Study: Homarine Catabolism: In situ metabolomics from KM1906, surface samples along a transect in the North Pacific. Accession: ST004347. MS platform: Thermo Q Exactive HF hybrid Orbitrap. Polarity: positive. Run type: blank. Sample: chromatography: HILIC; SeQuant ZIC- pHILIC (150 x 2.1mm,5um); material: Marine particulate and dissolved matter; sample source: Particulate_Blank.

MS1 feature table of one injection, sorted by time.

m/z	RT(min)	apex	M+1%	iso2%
89.060	0.08	6.7e4	-	-
81.070	0.09	9.6e4	-	-
127.087	0.11	8.9e4	-	-
255.043	0.11	8.2e4	-	-
110.060	0.12	6.3e4	-	-
155.107	0.12	3.4e4	-	-
149.014	0.14	7.4e4	-	-
340.268	0.15	1.0e5	-	-
407.115	0.15	9.7e4	-	-
388.212	0.15	9.6e4	-	-
136.022	0.15	7.6e4	-	-
117.114	0.15	7.6e4	-	-
436.177	0.15	6.8e4	-	-
312.229	0.15	5.7e4	-	-
434.162	0.15	5.0e4	-	-
340.394	0.15	4.0e4	-	-
62.983	0.15	3.9e4	-	-
104.108	0.15	3.3e4	-	-
67.042	0.17	6.7e4	-	-
157.170	0.17	5.0e4	-	-
270.148	0.17	4.5e4	-	-
426.156	0.17	3.9e4	-	-
168.158	0.17	3.8e4	-	-
115.964	0.17	3.6e4	-	-
368.098	0.17	3.5e4	-	-
366.088	0.17	2.6e4	-	-
166.050	0.17	2.3e4	-	-
358.201	0.18	1.0e5	-	-
108.081	0.18	7.3e4	-	-
156.991	0.18	7.2e4	-	-
255.075	0.18	4.7e4	-	-
60.082	0.20	4.1e4	-	-
452.295	0.20	4.0e4	-	-
358.234	0.20	3.3e4	-	-
107.967	0.20	2.5e4	-	-
709.515	0.23	3.5e4	-	-
428.276	0.23	3.1e4	-	-
421.141	0.23	3.0e4	-	-
382.083	0.24	7.7e4	-	-
130.065	0.24	4.6e4	-	-
